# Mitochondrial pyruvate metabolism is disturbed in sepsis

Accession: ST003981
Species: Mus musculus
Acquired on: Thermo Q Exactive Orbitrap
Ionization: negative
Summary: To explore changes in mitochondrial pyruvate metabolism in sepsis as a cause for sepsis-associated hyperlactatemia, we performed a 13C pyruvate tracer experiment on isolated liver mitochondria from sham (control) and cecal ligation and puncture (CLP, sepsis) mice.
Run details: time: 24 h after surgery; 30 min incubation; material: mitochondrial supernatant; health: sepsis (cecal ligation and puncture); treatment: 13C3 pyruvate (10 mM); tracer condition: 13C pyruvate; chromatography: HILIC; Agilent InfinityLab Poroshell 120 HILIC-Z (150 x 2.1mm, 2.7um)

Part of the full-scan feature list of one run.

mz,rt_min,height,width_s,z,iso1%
236.976,0.78,1.1e7,3,-,-
208.950,0.78,6.9e6,4,-,-
132.923,0.78,4.2e6,5,-,-
89.926,0.78,1.1e6,6,-,-
101.061,0.78,7.3e5,35,-,-
233.867,0.79,7.3e6,4,-,-
177.968,0.79,5.5e6,12,-,-
232.869,0.79,4.1e6,5,-,-
220.960,0.79,2.6e6,12,-,-
271.939,0.83,3.5e6,12,1,4
161.045,0.84,5.7e6,50,-,-
221.066,0.84,2.7e6,39,-,-
143.035,0.84,1.5e6,49,1,6
211.929,0.84,1.5e6,12,-,-
125.024,0.84,1.4e6,12,-,-
127.040,0.84,1.2e6,49,-,-
159.030,0.85,1.4e6,52,1,7
257.924,0.85,5.4e5,10,-,-
207.942,0.85,3.8e5,10,-,-
291.987,0.91,5.9e5,9,-,-
131.035,0.93,1.9e6,51,1,6
89.024,0.93,1.3e6,49,-,-
113.024,0.94,2.4e6,50,-,-
155.002,0.94,2.0e6,12,-,-
147.030,0.94,3.9e5,9,-,-
303.960,0.97,1.5e6,4,1,7
317.975,0.98,8.9e6,6,1,8
316.977,0.98,4.7e6,5,1,7
297.025,0.99,7.5e5,32,-,-
385.962,0.99,6.8e5,5,-,-
112.986,0.99,6.3e5,38,-,-
198.931,0.99,4.5e5,26,-,-
384.964,0.99,4.3e5,5,-,-
435.945,0.99,3.4e5,5,-,-
466.969,0.99,3.2e5,15,-,-
399.978,1.00,4.1e6,19,1,9
398.980,1.00,2.6e6,24,-,-
400.976,1.00,1.0e6,19,-,-
237.004,1.00,8.7e5,32,-,-
116.972,1.00,3.9e5,25,-,-
